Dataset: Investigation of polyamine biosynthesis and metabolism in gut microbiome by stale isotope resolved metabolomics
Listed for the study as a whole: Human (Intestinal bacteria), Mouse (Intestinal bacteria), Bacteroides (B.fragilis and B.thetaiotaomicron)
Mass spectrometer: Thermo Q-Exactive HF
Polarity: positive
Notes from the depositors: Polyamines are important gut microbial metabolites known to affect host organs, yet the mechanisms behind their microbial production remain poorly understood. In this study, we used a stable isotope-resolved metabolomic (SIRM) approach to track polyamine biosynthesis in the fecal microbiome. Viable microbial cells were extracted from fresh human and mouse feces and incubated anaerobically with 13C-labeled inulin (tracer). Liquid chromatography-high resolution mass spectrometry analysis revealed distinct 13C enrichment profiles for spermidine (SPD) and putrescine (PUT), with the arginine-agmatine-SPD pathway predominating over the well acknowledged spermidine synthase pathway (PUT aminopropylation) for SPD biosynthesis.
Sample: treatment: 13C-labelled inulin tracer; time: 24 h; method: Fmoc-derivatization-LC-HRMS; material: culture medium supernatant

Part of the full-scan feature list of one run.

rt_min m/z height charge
4.29 169.141 2.7e6 -
4.29 235.200 2.5e6 -
4.29 128.116 2.3e6 -
4.29 203.147 2.3e6 -
4.29 199.179 2.1e6 -
4.29 304.191 1.5e6 -
4.29 156.138 1.3e6 -
4.29 326.263 1.2e6 -
4.29 328.129 7.5e5 1
4.29 182.190 6.9e5 -
4.30 81.070 2.2e6 -
4.30 282.209 1.1e6 -
4.30 158.154 7.3e5 -
4.30 116.107 5.3e5 -
4.30 127.112 8.5e5 -
4.30 149.045 6.3e5 -
4.30 113.096 5.8e5 -
4.31 118.032 2.1e6 -
4.31 115.112 1.3e6 -
4.31 108.053 9.6e5 -
4.32 120.039 3.1e6 -
4.34 212.164 8.1e5 -
4.34 114.092 2.6e6 -
4.35 89.060 2.9e6 -
4.35 81.070 2.3e6 -
4.35 526.330 1.2e6 -
4.35 137.060 8.0e5 -
4.36 136.021 1.8e6 -
4.36 137.132 8.8e5 -
4.36 262.118 7.4e5 1
4.36 549.228 7.3e5 -
4.37 217.133 1.1e6 1
4.37 117.037 7.8e5 1
4.37 95.086 6.9e5 -
4.38 489.249 1.6e6 1
4.38 120.081 1.4e6 1
4.38 87.045 6.1e5 -
4.38 346.134 4.9e5 -
4.38 290.186 1.1e6 1
4.38 154.073 7.7e5 -
4.39 89.060 2.8e6 -
4.39 149.045 6.6e5 -
4.39 130.155 5.1e5 -
4.39 267.110 2.9e6 1
4.39 246.126 2.0e6 -
4.40 135.058 8.4e5 -
4.40 164.020 5.3e5 -
4.40 262.045 5.2e5 1
4.41 132.048 1.7e6 -
4.42 145.076 7.0e5 -
4.42 238.056 1.7e6 1
4.43 412.147 1.1e6 -
4.43 81.070 2.2e6 -
4.44 130.154 5.4e5 -
4.44 213.159 2.1e6 1
4.45 136.021 1.7e6 -
4.45 135.063 1.6e6 -
4.45 146.063 5.1e5 -
4.46 81.070 2.1e6 -
4.46 261.123 7.3e5 1
4.48 135.117 1.2e6 -
4.48 149.045 6.3e5 -
4.48 88.113 5.7e5 -
4.49 197.128 5.6e5 1
4.50 271.123 6.5e5 -
4.51 130.008 7.8e5 -
4.51 266.107 7.3e5 -
4.51 146.060 6.6e5 -
4.51 192.065 6.3e5 1
4.51 79.055 1.9e6 -
4.51 116.053 1.8e6 -
4.51 101.096 1.7e6 -
4.51 294.173 1.5e6 -
4.51 130.065 5.6e5 1
4.51 143.107 5.3e5 -
4.51 293.169 4.9e5 -
4.53 81.070 2.2e6 -
4.53 136.021 1.7e6 -
4.55 80.050 1.1e6 -
4.56 225.060 6.5e5 -
4.56 111.081 5.9e5 -
4.57 85.065 9.8e5 -
4.58 89.060 3.1e6 -
4.58 114.092 2.5e6 -
4.58 102.128 1.1e6 -
4.58 91.039 1.8e6 1
4.59 212.971 7.2e5 -
4.59 292.093 5.4e5 -
4.60 311.139 2.2e6 -
4.60 407.192 2.0e6 1
4.60 412.147 6.7e5 -
4.60 136.021 1.7e6 -
4.61 80.050 1.2e6 -
4.62 79.055 2.0e6 -
4.62 149.045 7.0e5 -
4.62 350.149 2.9e6 1
4.63 120.081 1.4e6 -
4.63 102.128 1.1e6 -
4.63 267.110 7.1e5 -
4.63 114.092 2.6e6 -
